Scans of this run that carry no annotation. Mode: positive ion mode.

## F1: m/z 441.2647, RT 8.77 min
441.2672 100
439.3589 5
439.3195 7
439.2492 12
425.3402 4
421.2729 6
404.8348 4
394.2360 6
393.2290 12
389.6671 4
377.2642 8
349.0612 3
338.2108 11
337.2038 45
326.1591 11
319.1940 44
314.2801 12
313.2755 29
297.2561 3
273.0756 15
269.2133 4
259.0945 7
239.0943 4
233.0815 4
229.0862 3
223.0940 27
183.0420 26
182.0495 5
175.0359 3
157.1262 4
155.0097 8
137.0552 11
135.1190 8
127.0141 6
124.0463 4
121.0999 6

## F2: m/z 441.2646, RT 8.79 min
441.2653 100
439.3069 6
439.2404 4
425.3056 2
422.2761 2
421.2675 7
417.1403 2
394.2357 3
393.2321 7
355.2272 3
338.2085 7
337.2041 19
334.1686 3
326.1586 3
319.1927 13
315.2810 5
314.2777 11
313.2752 50
287.2229 5
273.0801 9
272.0689 3
239.0867 3
223.0927 14
206.1337 3
201.0542 4
183.0419 42
155.0100 13
139.1097 5
137.0573 4
135.1117 3
127.0161 6
123.1133 3
122.9527 2
110.0310 6
109.0988 6
95.0867 6

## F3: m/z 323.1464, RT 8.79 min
323.1491 100
297.1116 8
297.0452 4
294.0883 4
290.0816 9
285.1183 7
282.0804 9
281.0783 36
279.2445 4
271.0934 12
267.1425 4
256.0379 4
255.0671 6
253.0898 9
248.0787 4
244.0672 4
241.0907 5
241.0462 8
239.0701 23
227.0707 6
213.0502 6
211.0394 4
203.0367 4
196.0743 4
191.0841 4
185.1275 4
185.0575 5
183.0716 4
175.0354 4
172.0447 4
137.0571 6
136.1183 4
131.0840 5
123.0406 4
111.1205 4
81.0743 5

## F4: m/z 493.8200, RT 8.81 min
493.8195 100
491.3715 1
491.3373 1
491.2868 1
484.8101 1
480.3224 1
479.8204 2
424.2865 1
423.7827 1
423.2770 1
420.4344 1
390.1457 1
380.2151 1
373.7433 2
371.7248 1
366.7344 4
347.1573 1
339.7158 1
338.2281 3
317.7031 1
315.1883 1
313.1490 1
310.1942 2
303.1873 1
302.6907 1
292.1364 1
291.1942 1
275.1036 1
267.1026 2
265.0819 2
232.1464 1
222.1272 1
211.1179 1
195.0413 1
167.1483 1
136.9319 1

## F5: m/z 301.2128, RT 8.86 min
301.2087 100
290.0777 8
288.1656 12
287.0875 13
281.2398 12
278.0058 4
273.1173 6
272.0710 9
270.1520 9
257.1455 9
241.1377 7
238.1609 8
231.1053 21
223.0940 7
216.0013 16
213.0478 5
211.2081 11
196.0975 8
181.1206 12
176.0401 11
175.0386 76
169.0947 10
164.0763 7
163.0689 15
157.1035 9
135.0821 25
128.0412 8
121.0999 20
121.0632 24
119.0452 4
117.0693 12
113.1309 5
93.0701 13

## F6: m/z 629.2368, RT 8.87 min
629.2386 60
627.2781 7
599.2107 6
597.2132 6
556.2221 5
555.2184 8
554.2170 24
553.2190 100
526.2285 6
525.2273 17
524.2178 5
499.2131 4
492.6655 4
349.1511 9
317.1802 8
312.1106 5
251.0699 5
249.1522 5
229.0829 6
151.1122 6
145.1015 4
123.0438 5

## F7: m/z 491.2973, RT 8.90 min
491.2977 100
489.3633 8
489.3056 13
488.3593 5
488.2819 9
487.4094 6
486.3045 5
438.3635 4
432.2347 11
431.2400 4
424.3323 4
420.9641 4
387.1173 5
386.1125 5
378.6596 5
377.1812 6
377.0974 4
376.1737 11
357.2687 4
339.2911 5
323.1099 5
299.0679 4
275.0824 5
272.1030 4
266.0828 6
266.0644 6
265.0848 11
264.0555 6
263.0675 5
260.0983 10
243.0638 4
151.0050 5
150.0840 4
148.9983 6
123.1159 8
95.0866 6

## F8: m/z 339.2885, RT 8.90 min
339.2907 100
337.1233 13
323.2414 7
316.0728 15
315.1140 9
311.0721 11
304.0900 15
295.0643 8
286.1791 8
281.1016 10
278.8889 12
266.2527 11
252.0563 13
251.1049 13
249.0443 14
238.9005 10
229.0822 14
226.9095 14
225.0737 16
209.0812 11
203.1779 7
170.1043 12
165.0848 13
163.1463 12
156.9918 10
153.0175 12
149.1354 17
147.1174 13
139.0065 7
123.1140 14
123.0294 10
121.0988 11
121.0244 9
109.0946 8
97.0979 13
93.0673 12

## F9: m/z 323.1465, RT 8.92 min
323.1447 100
321.1387 5
306.1498 7
305.0316 6
299.0853 17
297.1118 16
285.1134 14
282.0801 23
281.0787 72
279.9068 7
271.0970 13
271.0523 5
271.0334 5
259.0904 6
255.0656 13
241.0486 14
239.0689 30
229.0846 7
229.0531 8
223.2059 6
220.8086 7
213.0497 5
211.0707 6
208.0844 6
203.0322 5
201.0518 7
185.0580 5
183.0841 6
178.0753 7
176.9220 5
173.0574 5
169.0706 7
167.0858 6
157.0968 8
155.0834 19
151.1098 6

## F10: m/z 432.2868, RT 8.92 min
432.2901 100
430.1147 2
420.2109 3
412.2706 3
411.1353 2
410.1304 4
406.6650 2
395.0989 2
383.1258 3
358.1621 4
346.9108 3
319.2146 2
315.6828 3
315.0978 4
299.2168 2
288.2004 3
260.0948 2
259.0910 2
259.0713 3
258.0645 2
258.0365 2
210.9608 4
196.1389 3
194.1225 3
187.0408 2
186.9211 4
165.1661 3
164.9646 4
153.0860 2
148.1062 2
134.9220 4
125.0223 4
121.1025 3
108.0874 2
99.0811 2
87.0475 3

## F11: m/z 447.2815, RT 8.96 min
444.1107 17
433.0194 18
432.3551 21
431.3250 12
430.3477 35
414.6782 17
403.0498 15
392.3004 12
382.9030 13
382.2310 13
376.3304 16
371.1505 13
325.1853 19
315.0237 13
311.2849 17
301.8745 12
299.1764 14
259.0936 13
229.0832 12
223.1248 12
219.1779 13
209.0854 15
189.1661 15
183.0417 100
167.0746 14
163.1489 21
162.9447 12
159.0389 14
151.0754 86
147.1195 12
143.0015 14
139.1097 15
137.0585 15
95.0785 16
90.9981 12
75.0330 12

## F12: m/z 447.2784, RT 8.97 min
447.2736 100
445.3300 5
445.2610 4
436.2095 4
429.3416 3
403.3190 4
394.1442 3
389.3402 4
383.9605 4
358.2939 3
321.2176 4
321.1286 5
314.1744 3
307.1974 4
282.9458 4
265.2472 4
247.9018 3
219.1356 4
205.1206 4
193.1955 4
192.1121 4
189.0885 4
185.0085 4
183.0397 21
175.1517 4
175.0093 4
174.1492 5
155.0109 9
152.0765 6
151.0768 30
148.9518 4
134.1045 3
133.0619 5
117.0696 4
109.0987 4
93.0705 3

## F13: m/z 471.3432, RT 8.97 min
471.3448 100
469.3249 4
469.2006 5
468.8593 3
468.3133 3
443.3551 3
423.4754 3
415.2094 3
403.1866 3
391.3614 3
369.3518 3
363.0429 3
358.6979 3
358.1986 5
325.2877 3
321.2780 9
312.1010 3
312.0740 4
310.2635 3
275.2855 3
251.1260 2
243.1102 3
242.1665 2
235.0980 2
217.0629 4
203.1820 3
203.0250 3
174.9886 3
174.0480 3
147.1130 3
147.0772 2
145.1038 3
143.0860 2
133.0992 3
123.1170 3
97.0881 3

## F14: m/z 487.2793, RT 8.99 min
487.2812 100
485.3706 6
485.3325 14
485.1172 18
484.2087 4
468.2306 13
440.3640 3
431.2344 5
382.2132 4
360.9955 4
354.9572 3
344.1118 7
342.1049 6
340.3024 5
339.2878 8
321.2730 4
260.1041 5
259.0964 21
257.0665 3
230.0898 7
227.0685 4
224.0968 3
223.0389 4
211.1005 3
201.0856 4
176.9858 3
173.0657 4
148.9978 27
135.1144 6
124.1184 4
112.1185 3
109.1019 3
93.0695 6
84.0891 3
81.0685 5
80.9461 3

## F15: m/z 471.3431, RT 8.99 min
471.3433 100
469.3333 12
455.1764 7
451.3672 9
448.8375 7
429.1125 5
423.4109 6
413.2936 5
393.2122 8
388.0838 6
379.3423 7
371.2486 6
365.1959 6
358.1980 5
322.2940 6
319.1016 6
313.2698 8
311.1201 5
251.0653 6
243.1694 5
239.1413 6
237.0760 6
229.0858 9
223.0167 5
213.1608 6
209.1854 6
201.0864 6
175.0431 11
174.1024 5
173.1350 5
163.1511 6
137.1351 6
135.1130 6
123.0804 6
109.1022 5
102.8937 6

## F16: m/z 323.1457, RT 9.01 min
323.1458 100
321.2308 9
321.1469 7
300.0951 7
297.1122 13
290.0795 6
285.1094 13
282.0809 17
281.0795 52
272.0700 9
271.0926 7
270.0276 4
255.2645 5
255.0629 9
253.0931 4
243.0663 7
239.0731 8
239.0469 5
233.0891 5
231.0598 9
228.0352 4
225.0618 4
219.1690 5
195.0786 4
189.0488 4
187.1098 4
183.0872 9
163.0372 5
155.0794 6
143.0873 5
142.0768 4
137.0577 4
131.0474 4
97.1024 4
93.0298 5
81.0700 9

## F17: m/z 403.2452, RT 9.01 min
403.2472 100
401.2745 7
385.3503 5
383.2146 4
380.0533 4
371.0695 3
365.1094 3
363.2688 4
357.0489 6
353.3005 4
340.3504 3
337.1210 5
336.1537 3
335.1277 6
335.0671 3
313.2215 6
313.1560 4
285.0457 4
267.0670 3
267.0330 3
266.0715 3
253.0121 4
243.1656 3
243.0647 6
220.1766 4
187.1135 4
185.1174 4
180.0725 4
175.1472 4
175.0341 7
154.0662 4
136.1182 3
123.1140 4
109.1022 4
93.0686 5
85.0671 5

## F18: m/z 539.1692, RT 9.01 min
537.3754 10
537.2621 10
536.3359 5
486.6528 5
481.2345 5
478.7641 7
469.3257 7
468.1964 6
422.1720 8
409.2378 5
409.0864 5
349.0531 6
339.0312 5
333.0478 7
322.1060 6
302.0567 5
301.0446 6
300.0821 6
299.0943 11
282.0814 25
281.0782 100
280.9052 5
262.1645 5
259.0900 5
255.1611 6
224.9864 6
221.0786 5
201.0677 5
199.1335 7
199.0140 6
153.0488 5
149.1306 6
147.1117 5
135.1171 6
130.0064 5
119.0837 5

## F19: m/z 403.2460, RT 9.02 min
403.2450 100
401.3379 3
401.1492 3
378.0613 3
365.3339 3
347.0414 3
343.0453 3
335.1233 12
334.1187 5
323.2863 3
321.9579 3
319.0907 3
314.8446 3
301.0801 4
297.0415 3
274.0890 3
252.1869 3
251.1407 3
245.0367 3
240.0481 3
239.0251 3
229.0779 3
213.0556 3
206.9010 3
206.0452 3
201.0508 3
197.0513 3
188.0432 4
181.0593 4
171.1417 5
167.0353 3
116.0510 3
109.0998 3
95.0859 4
83.0867 3
82.9433 3

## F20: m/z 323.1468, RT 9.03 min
323.1439 95
321.2318 10
321.1519 21
317.9821 8
307.2663 9
302.0905 8
297.1079 20
285.1166 18
284.1098 9
282.0788 9
281.0778 100
271.0973 23
269.0848 8
267.2529 9
263.1250 15
262.1607 8
258.0555 10
257.0748 11
255.0652 54
253.0906 16
242.0571 12
241.0487 25
239.0714 18
228.0404 8
227.0666 17
223.0726 9
215.0991 13
213.0489 13
211.0779 12
207.0701 12
202.1725 8
196.8619 8
192.1517 8
177.0446 11
175.0748 9
155.1000 8

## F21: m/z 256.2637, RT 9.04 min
256.2637 100
244.0720 4
243.0614 3
231.1039 2
229.0494 26
228.0780 2
227.0712 12
226.0619 2
217.0875 2
217.0513 3
215.0696 2
215.0350 2
213.0546 2
205.0519 5
203.0686 1
203.0361 2
202.0276 2
201.0551 6
189.0530 8
172.0760 1
171.0792 1
161.0547 2
145.0661 1
131.0507 1
102.0908 1
95.0893 1
88.0741 1

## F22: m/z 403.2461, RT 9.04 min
403.2470 100
401.2736 3
401.2028 3
396.0656 2
386.0998 2
385.3044 2
384.2563 2
378.0576 2
373.2246 2
349.3017 4
346.2423 2
335.1245 12
334.8853 2
334.1182 8
333.0372 3
318.9814 2
315.0560 3
308.0705 2
301.0680 2
297.0459 2
287.7662 3
285.0411 2
283.0051 2
282.0139 3
243.0967 2
243.0620 2
228.0399 2
217.1510 2
213.0969 3
213.0527 2
190.0202 2
181.1052 3
141.0207 2
133.0892 2
97.0982 2
95.0873 3

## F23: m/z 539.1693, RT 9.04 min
537.2542 4
523.3436 4
511.1922 5
487.1790 4
482.3697 7
455.2856 4
426.1366 5
399.0753 5
382.9389 4
349.0220 5
339.0944 5
334.2734 5
331.0478 5
301.1693 7
299.0850 27
286.9791 4
283.1562 5
283.1108 5
283.0635 7
282.0811 11
281.0790 100
278.2477 8
265.1188 4
259.1096 4
249.1556 4
237.1296 5
225.9249 5
199.1246 5
169.1020 5
162.9881 5
155.8997 6
121.1004 8
109.0608 4
99.0264 5
91.0525 8
87.0422 10

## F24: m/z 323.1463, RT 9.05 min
323.1472 100
321.2422 10
311.1273 12
307.1690 7
299.0961 12
297.1131 9
290.0800 13
289.2550 6
286.0102 6
285.1118 10
282.0814 16
281.0764 76
271.0951 10
263.0691 7
256.2634 8
255.0679 28
253.0878 15
241.0814 8
241.0478 18
239.0662 19
233.9455 7
231.0635 7
229.0462 11
227.0701 12
213.0558 11
211.0759 8
210.1019 7
207.1028 7
193.0824 7
189.0554 6
187.1113 13
171.0716 6
167.0819 7
154.0773 7
146.1048 6
139.1453 8

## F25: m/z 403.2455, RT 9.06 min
403.2462 100
401.1944 6
392.0246 7
391.2383 8
385.1037 8
373.0908 6
371.1133 14
335.1282 13
334.1157 17
331.2124 9
330.2347 6
329.2052 7
314.2257 7
273.1588 8
257.0434 7
251.1295 6
235.0679 6
229.0847 15
225.1822 11
213.1318 7
207.1197 9
199.1647 11
189.0599 7
187.1476 16
175.9805 8
169.1193 7
161.0615 8
159.1215 7
137.0608 7
127.0061 7
121.0990 10
121.0655 6
115.0861 7
107.0857 8
95.0847 7
81.0664 9

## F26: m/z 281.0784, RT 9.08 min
281.0814 100
279.1975 8
279.1781 6
276.9632 4
270.1779 7
264.1657 6
259.0893 6
253.2551 4
243.1106 7
243.0352 8
233.9349 7
228.0408 7
225.0726 7
213.0650 8
181.0878 6
137.9956 5
135.1160 6
126.1346 8
111.1188 7
105.0665 6
95.0836 27
83.0815 6

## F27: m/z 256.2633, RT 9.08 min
256.2647 100
244.0705 26
243.0643 7
242.2505 4
230.0558 4
229.0494 90
228.0716 6
227.0693 40
226.0555 4
217.0865 6
217.0484 30
213.0914 7
213.0597 7
205.0485 40
203.0750 7
203.0339 9
201.0540 22
199.0772 6
191.0065 4
189.0561 19
174.0343 7
173.0599 5
171.0799 5
161.0577 16
157.0669 5
143.0849 5
130.0571 4
128.0602 5
121.0713 4
115.0527 5
111.1091 4
88.0737 4

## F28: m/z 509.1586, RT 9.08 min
486.2067 5
409.2480 4
386.1231 5
368.0794 4
299.0887 23
283.0885 5
282.0821 19
281.0782 100
269.0895 9
252.0692 6
251.0682 35
233.0861 4
229.1518 5
188.9234 4
183.0423 5
91.0528 13

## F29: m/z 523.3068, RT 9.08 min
523.3073 100
521.3546 6
520.8134 9
520.2969 8
520.2363 3
515.6659 4
508.2758 3
507.5115 3
503.3649 5
494.3120 3
484.3433 3
466.0292 4
451.9839 5
422.1921 3
411.1336 5
378.1201 4
332.1598 4
315.1098 4
296.0837 7
287.0355 4
281.0838 12
269.2086 4
267.0975 12
265.0832 40
225.1080 4
199.1464 4
198.9924 4
198.8661 4
195.2343 5
175.0956 4
169.2019 5
161.0284 3
155.0118 4
123.0787 4
113.0561 4
91.0537 12

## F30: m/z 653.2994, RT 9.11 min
653.2980 100
651.2775 32
623.2628 18
612.2913 25
611.2928 60
608.2734 21
608.2386 22
607.2505 95
593.2982 25
591.2271 19
583.2957 54
580.2471 16
579.2524 40
578.2548 23
562.2840 17
552.3022 17
551.2444 19
548.2420 23
537.2458 20
535.2753 21
517.1878 17
467.2513 16
426.1483 18
423.2119 32
384.2649 16
349.1448 33
335.7545 17
335.1466 21
327.1515 21
235.1257 17
229.0974 16
225.1376 16
215.1418 16
187.1455 22
187.0253 19
175.0413 16

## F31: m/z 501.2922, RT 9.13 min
501.2936 100
499.3434 7
499.2931 4
499.2517 5
498.8164 6
498.3635 4
498.2760 10
496.0811 3
477.1934 4
473.3195 3
465.9298 4
456.3196 3
386.1783 4
365.1566 4
287.2328 5
259.0901 7
256.1078 3
251.0695 4
246.0678 3
229.1454 3
229.0824 9
228.0430 4
177.1613 4
170.0573 3
135.1156 6
113.1298 5
109.1202 3
91.0553 14
89.0584 3
87.0424 3
85.0988 5

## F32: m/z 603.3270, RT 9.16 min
601.4254 7
601.2964 9
600.3884 8
599.8764 9
582.2822 10
568.4335 8
478.3065 6
452.5313 7
442.9579 7
435.0549 7
433.2556 7
401.1451 7
362.0946 7
350.1442 11
349.1393 100
347.2563 6
345.2372 36
334.9669 8
306.0907 6
287.1854 8
283.1136 7
276.2049 7
259.0882 8
243.1709 17
229.0802 10
212.1329 6
199.1500 9
187.1124 7
183.0947 10
147.1167 9
143.0901 10
135.1194 8
123.1175 7
115.0742 7
101.0657 7
81.0304 7

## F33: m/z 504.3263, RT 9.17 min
504.3271 100
502.3852 6
502.3399 20
502.2928 4
501.8084 4
501.7866 4
501.3419 43
487.3428 3
480.2459 3
467.3517 4
465.7535 3
465.3386 4
458.2605 3
443.2994 4
424.1465 3
401.1105 3
396.2264 3
394.8470 3
371.0983 3
369.1787 3
293.6973 3
281.0782 9
266.0731 3
260.1011 6
251.0688 6
243.0704 4
231.0625 3
229.0791 4
210.1193 5
190.2182 3
182.0846 3
181.9977 3
164.9629 3
127.1469 3
89.0608 5
85.0610 3

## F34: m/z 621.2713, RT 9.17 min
621.2693 100
619.4506 5
593.2777 4
550.2491 4
549.2458 9
548.2320 5
547.2293 10
521.2534 9
520.2500 5
519.2391 4
493.2580 4
489.2266 4
478.2296 5
477.2855 3
475.2458 8
475.2147 5
474.2037 4
473.2420 5
461.2048 10
460.2363 3
449.2351 3
447.2067 6
446.2155 6
445.2040 6
434.2072 5
433.2023 4
423.3142 4
419.2097 6
417.1972 3
405.2120 4
365.1152 4
361.2495 4
353.7166 4
324.9750 4
124.9884 3
109.0655 3

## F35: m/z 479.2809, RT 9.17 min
479.2803 98
477.3234 14
476.2663 5
473.3109 5
471.2286 5
468.9522 7
451.3630 4
422.2189 4
408.6535 4
378.1938 5
373.2184 8
359.2410 6
329.0612 5
308.2328 6
302.1013 4
299.0154 4
292.0916 6
276.8987 6
270.0681 4
269.0742 8
254.1400 5
253.0652 7
252.0747 8
251.2116 5
251.0671 100
220.0377 4
201.0557 6
179.0618 5
178.0372 4
177.0961 7
155.1081 5
143.0029 4
133.0845 6
97.0989 4
91.0545 15
89.0579 5

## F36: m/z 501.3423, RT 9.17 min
501.3365 100
499.3739 17
499.3415 22
499.2418 18
488.2745 13
487.7594 14
466.1388 15
459.0219 11
454.9514 11
413.1864 10
408.0586 10
403.3383 11
401.1209 11
395.2247 13
377.1176 11
364.6950 15
361.0750 13
355.2953 11
341.1625 14
313.1489 10
289.1308 13
265.0841 10
259.0978 38
254.1404 14
245.1145 11
232.9782 10
229.0424 11
213.0524 13
207.0661 10
201.1631 10
178.8739 12
165.0937 14
155.1015 11
146.0888 11
145.1220 12
136.9287 15

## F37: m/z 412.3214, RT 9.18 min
412.3236 100
395.3307 25
395.2965 49
395.2595 28
393.2166 26
392.2414 37
387.2560 34
369.3066 26
368.2085 31
355.2814 31
343.0825 28
313.1935 26
303.0522 27
291.9861 31
287.0231 26
244.0709 28
237.1685 28
207.1354 28
198.0694 28
189.0494 40
187.0402 28
185.0592 31
183.0616 26
182.0938 25
177.0392 26
152.1068 29
147.1184 25
126.0994 27
123.1213 31
123.0796 28
121.0652 43
105.0436 26
101.0580 26
95.0829 50
91.0514 27
88.0764 31

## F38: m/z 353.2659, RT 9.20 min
353.2658 100
351.1722 6
351.1526 6
350.7617 5
350.2767 2
349.0581 5
336.3026 3
335.1858 4
333.1837 3
332.3175 3
330.1987 3
330.1334 4
315.1172 3
314.1671 3
313.2118 4
307.1127 4
305.2364 3
303.1652 4
301.1977 3
298.0688 2
294.1382 4
293.9764 3
292.7424 4
277.2532 3
259.0940 5
229.0849 3
213.0629 6
211.1339 2
199.1738 3
199.1463 2
193.0782 2
175.0371 3
160.0484 3
149.0105 6
123.0838 5
81.0657 4

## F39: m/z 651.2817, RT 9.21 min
651.2809 100
649.3075 17
648.4335 21
647.4347 25
608.2504 19
605.2529 40
563.2368 23
547.2094 17
546.2203 21
545.2168 47
535.2407 33
517.2270 52
516.2238 25
506.3383 17
500.2204 25
500.1804 22
499.2155 24
458.2038 17
446.7373 17
443.2279 19
438.2162 22
427.1974 21
415.2054 16
412.1766 23
407.1904 21
344.7132 17
341.2188 18
339.1146 16
327.1404 27
323.1503 25
321.1557 23
310.2744 23
285.1154 17
260.0987 23
173.1306 16
90.9769 21

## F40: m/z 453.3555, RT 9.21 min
453.3621 100
451.4591 9
451.3268 21
451.2589 10
449.3112 9
437.3355 9
419.3241 16
415.2220 27
402.0133 10
375.2521 9
356.9864 9
341.2369 16
331.2147 28
319.1951 8
313.2028 29
295.1903 22
287.0543 13
285.0733 8
252.0350 11
245.1956 11
240.0995 12
229.0901 14
211.0331 10
197.0798 8
183.0326 9
175.1574 14
161.1362 9
144.0421 10
138.0305 9
137.0542 12
123.0835 9
121.0622 10
116.9585 8
111.1183 10
99.0459 11
95.0833 18

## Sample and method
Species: Citrus sinensis
MS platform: maXis 4G
Preparation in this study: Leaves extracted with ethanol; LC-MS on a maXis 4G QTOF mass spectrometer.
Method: maXis 4G LC-MS
Extract: ethanol
Material: leaf
Dataset: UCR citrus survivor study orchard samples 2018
